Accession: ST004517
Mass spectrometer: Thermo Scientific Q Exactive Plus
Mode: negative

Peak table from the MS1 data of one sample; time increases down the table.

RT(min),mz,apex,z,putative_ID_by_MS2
7.96,422.1758,2.5e6,1,
7.97,144.0455,8.5e6,1,
8.04,283.0679,1.9e6,1,
8.11,855.5309,1.0e6,1,
8.24,187.0977,1.2e7,1,
8.24,220.0981,1.4e6,1,
8.25,899.5596,1.1e6,1,
8.33,112.9857,9.8e5,-,
8.34,245.1397,1.8e6,1,
8.41,243.1241,1.4e6,1,
8.75,112.9857,9.7e5,-,
8.76,317.1509,4.7e6,1,
8.87,199.0979,9.7e5,1,
8.90,200.1294,1.2e6,1,C10H18NO3-
8.92,112.9857,9.8e5,-,
8.93,243.1239,1.5e6,1,
8.93,297.0982,1.0e6,1,C14H17O7-
8.96,283.1189,3.0e6,1,
9.01,405.1491,1.1e6,1,
9.03,317.1509,4.8e6,1,
9.18,112.9857,1.0e6,-,
9.19,253.0508,5.0e6,1,
9.24,112.9857,1.0e6,-,
9.44,112.9856,1.0e6,-,
9.46,234.1137,1.6e6,1,
9.50,589.3031,3.0e7,1,
9.50,201.1133,1.2e6,1,
9.50,652.2986,1.1e6,1,
9.55,112.9856,1.0e6,-,
9.58,285.0408,1.0e6,1,
9.64,112.9856,1.0e6,-,
9.76,112.9856,1.0e6,-,
9.81,112.9857,1.1e6,-,
10.03,112.9857,1.1e6,-,
10.05,487.2374,1.5e6,1,
10.12,112.9856,1.2e6,-,
10.13,453.2858,1.2e7,1,
10.14,407.2802,1.9e7,1,C24H39O5-
10.17,274.1450,8.4e6,1,
10.28,112.9856,1.1e6,-,
10.33,112.9856,1.2e6,-,
10.39,112.9856,1.4e6,-,
10.40,272.1294,4.3e7,1,
10.40,335.1252,1.3e6,1,
10.40,357.1459,9.9e5,1,
10.42,485.2216,3.4e6,1,
10.60,451.2704,1.5e6,1,
10.67,487.2372,2.2e6,1,
10.67,112.9856,1.2e6,-,
10.69,269.0456,1.0e7,1,
10.69,387.2026,9.7e5,1,C19H31O8-
10.75,469.2266,2.9e6,1,
10.79,469.2809,3.7e6,1,
10.79,423.2753,1.1e6,1,
10.85,471.2423,8.0e6,1,
10.85,112.9856,1.2e6,-,
10.90,112.9856,1.2e6,-,
11.01,469.2265,7.2e6,1,
11.03,587.2874,1.1e6,1,C33H39N4O6-
11.06,297.1132,1.8e6,1,
11.11,453.2855,1.0e8,1,
11.11,407.2798,8.3e7,1,
11.11,815.5906,2.5e7,1,
11.11,470.2754,6.4e6,1,
11.11,492.2964,3.3e6,1,
11.11,837.5977,1.8e6,1,
11.11,443.2566,1.7e6,1,
11.11,90.6211,1.2e6,-,
11.11,492.2580,1.1e6,1,
11.12,405.2645,2.5e6,1,
11.12,475.2675,1.7e6,1,
11.12,451.2701,1.3e6,1,
11.12,813.5755,1.1e6,1,
11.18,270.1137,1.8e6,1,C16H16NO3-
11.19,471.2423,1.4e6,1,C24H39O7S-
11.20,112.9856,1.3e6,-,
11.20,487.2370,2.1e7,1,
11.24,397.2054,1.4e6,1,
11.24,513.3433,1.1e6,1,
11.26,357.0618,7.1e6,1,
11.29,405.2647,3.5e6,1,
11.29,451.2703,1.6e6,1,
11.31,453.2858,5.1e6,1,
11.31,329.2336,2.7e6,1,
11.31,257.0822,1.7e6,1,
11.32,407.2803,4.2e6,1,
11.34,401.0877,2.7e7,1,
11.42,491.1195,2.4e7,1,
11.42,508.1096,1.4e6,1,
11.42,605.2981,1.1e6,1,
11.43,375.1847,9.3e6,1,
11.44,469.2265,1.8e7,1,
11.44,467.2110,1.7e6,1,
11.50,531.2998,1.4e6,1,C27H47O8S-
11.51,535.1458,1.7e6,1,
11.55,298.1448,1.5e7,1,
11.55,301.1558,1.1e6,1,C17H21N2O3-
11.56,469.2264,1.2e7,1,
11.58,579.1718,1.5e6,1,
11.60,481.3169,2.5e6,1,
11.62,301.1559,1.1e6,1,
11.64,471.2421,7.3e6,1,
11.64,623.1979,1.2e6,1,
11.64,453.2857,7.4e6,1,
11.64,407.2801,5.8e6,1,
11.67,553.3203,3.4e6,1,
11.67,667.2241,1.2e6,1,
11.71,393.2648,1.5e6,1,
11.77,298.1449,1.1e6,1,
11.78,405.2644,1.5e7,1,C24H37O5-
11.78,451.2701,1.2e7,1,C25H39O7-
11.78,531.2998,1.0e6,1,
11.80,427.2160,1.1e6,1,
11.83,453.2863,1.7e6,1,
11.88,464.2190,3.4e6,1,C26H30N3O5-
11.88,418.2136,1.3e6,1,
11.95,471.2422,1.1e7,1,
11.97,495.3329,1.1e6,-,
11.98,112.9856,1.8e6,-,
11.98,386.2338,1.1e6,1,C23H32NO4-
12.00,453.2856,1.4e7,1,
12.02,511.2734,9.7e5,1,C27H43O7S-
12.04,298.1447,6.1e6,1,
12.05,407.2801,1.7e6,1,
12.07,286.2388,1.0e6,1,C16H32NO3-
12.09,483.3325,1.5e7,1,
12.14,453.2317,1.1e6,1,C24H37O6S-
12.17,515.3045,2.1e6,1,
12.18,437.2907,2.2e6,1,C25H41O6-
12.18,465.3219,1.4e6,1,
12.18,227.1289,1.2e6,1,
12.20,497.2942,1.4e6,1,C27H45O6S-
12.21,497.3480,3.5e6,1,
12.21,379.0759,1.3e6,-,
12.21,335.1863,1.1e6,1,C19H27O5-
12.23,453.2849,6.0e7,1,
12.23,407.2796,4.2e7,1,
12.23,815.5904,1.0e7,1,
12.23,861.5682,2.2e6,1,
12.23,492.2960,1.8e6,1,
12.23,475.2673,1.5e6,1,C25H40NaO7-
12.23,470.2753,1.5e6,1,
12.24,453.2317,4.1e7,1,
12.31,315.2540,2.6e6,1,C18H35O4-
12.31,481.3534,1.1e6,1,
12.32,437.2906,5.3e7,1,
12.32,391.2849,5.6e6,1,
12.32,497.3483,4.9e6,1,
12.32,783.6003,2.5e6,-,
12.32,116.9284,1.3e6,-,
12.32,459.2727,1.1e6,1,
12.33,417.2646,1.1e6,1,C25H37O5-
12.35,549.1036,9.2e6,1,
12.37,515.3045,4.2e6,1,
12.40,593.1295,1.3e7,1,C30H25O13-
12.40,293.1758,1.6e6,1,
12.41,591.3185,4.9e7,1,
12.41,613.3002,1.4e6,1,C33H42N4NaO6-
12.41,654.3140,1.2e6,1,
12.41,676.3346,1.1e6,1,C34H45F3N5O6-
12.41,1183.6675,1.1e6,1,
12.42,511.3275,1.5e6,1,
12.42,116.9284,1.2e6,-,
12.43,683.1613,2.9e6,1,
12.43,443.0886,1.2e6,1,
12.46,112.9855,1.9e6,-,
12.46,279.1090,1.2e6,-,
12.47,417.0954,1.1e6,1,
12.49,215.1652,1.2e6,1,C12H23O3-
12.49,459.2023,1.4e6,1,
12.52,313.2385,3.1e6,1,
12.52,362.2913,1.4e6,1,
12.53,435.2752,1.6e6,1,C25H39O6-
12.55,479.2472,1.4e6,1,
12.58,489.3583,1.7e6,-,
12.58,443.0884,9.9e5,1,
12.60,537.3252,3.4e6,1,
12.60,455.2472,1.7e6,1,
12.61,435.2749,4.4e6,1,
12.63,391.2852,6.3e6,1,C24H39O4-
12.63,437.2907,3.6e6,1,C25H41O6-
12.64,467.2471,3.4e6,1,
12.67,239.1290,2.4e6,1,C13H19O4-
12.67,383.0772,1.6e6,1,C20H15O8-
12.67,481.2629,1.6e6,1,
12.72,459.2022,1.6e7,1,
12.72,319.1913,1.8e6,1,C19H27O4-
12.72,507.1009,1.4e6,1,
12.72,449.1734,1.1e6,1,
12.74,313.2384,3.1e6,1,FA 18:1;O2; C18H34O4 [M-H]-
12.74,116.9285,1.8e6,-,
12.74,495.3328,1.2e6,1,
12.76,549.2891,4.1e6,1,
12.76,194.0823,2.8e6,1,
12.77,146.9659,1.0e6,-,
12.79,741.1458,1.4e6,1,
12.79,407.3277,1.2e6,1,
12.84,489.1304,2.0e6,1,
12.84,785.1948,1.3e6,1,
12.88,553.1433,9.7e5,1,
